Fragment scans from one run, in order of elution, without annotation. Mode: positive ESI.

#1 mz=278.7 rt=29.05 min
strong (>30%): 148.8 166.5 204.6 278.8
medium (5-30%): 222.7 260.7
weak (<5%): 140.8 145.7 182.8 234.8 250.9

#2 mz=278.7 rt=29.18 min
strong (>30%): 166.6 204.5
medium (5-30%): 122.5 148.9 168.8 196.5 203.8 219.9 232.9 245.4 249.6 260.6 279.0
weak (<5%): 112.6 163.0 202.7 217.7 221.8

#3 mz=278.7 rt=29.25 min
strong (>30%): 148.7 166.7 204.5
medium (5-30%): 242.6 250.5 260.1 278.8
weak (<5%): 124.3 149.5 168.8 179.5 190.8 202.9 231.8

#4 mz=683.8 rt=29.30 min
strong (>30%): 428.7
medium (5-30%): 354.7 357.4 358.3 683.8
weak (<5%): 220.8 224.6 284.7 297.7 353.9 356.7 370.6 372.6 386.1 460.7 650.5 665.0

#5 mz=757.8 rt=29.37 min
strong (>30%): 298.4 428.8 502.8
medium (5-30%): 280.8 282.6 297.6 354.6 358.4 414.7 502.2
weak (<5%): 265.0 266.8 284.5 312.5 325.2 344.6 357.6 372.5

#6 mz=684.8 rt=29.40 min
strong (>30%): 428.8 429.8
medium (5-30%): 354.8 358.5 359.5 444.8 683.1
weak (<5%): 294.6 298.6 355.8 357.9 373.4 459.6 467.1 474.8 666.4 667.2 684.7

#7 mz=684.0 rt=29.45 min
strong (>30%): 428.7
medium (5-30%): 354.9 357.8 358.5 683.8
weak (<5%): 284.7 298.6 341.5 372.5 444.7

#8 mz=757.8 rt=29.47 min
strong (>30%): 298.5 428.7 502.7
medium (5-30%): 266.7 280.8 282.5 297.8 312.5 354.7 358.3
weak (<5%): 222.4 284.3 297.1 342.4 372.7 414.6 444.6 460.8

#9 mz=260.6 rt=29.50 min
strong (>30%): 260.8
medium (5-30%): 224.9 242.3
weak (<5%): 106.6 136.9 140.7 153.7 173.7 183.6 196.8 200.1 200.9 206.8 216.6 222.8 243.0 243.6

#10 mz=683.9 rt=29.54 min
strong (>30%): 428.7
medium (5-30%): 354.7 358.2 683.8
weak (<5%): 444.7 459.0 460.3

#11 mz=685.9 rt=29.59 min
strong (>30%): 428.7 429.8 430.7
medium (5-30%): 354.9 355.8 356.6 358.6 359.5 360.5 444.5 667.4 685.7
weak (<5%): 267.9 284.7 340.3 447.9 460.7 651.5

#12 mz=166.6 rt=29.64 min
strong (>30%): 148.7 166.9
medium (5-30%): 104.6
weak (<5%): 83.6 96.8 107.9 113.0 120.4 124.7 138.5 147.8

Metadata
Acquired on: LCQ Advantage
Sample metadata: run type: medium control; treatment: untreated
Title: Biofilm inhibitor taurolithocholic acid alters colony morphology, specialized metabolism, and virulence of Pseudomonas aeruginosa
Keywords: Bile acids, biofilms, taurolithocholic acid
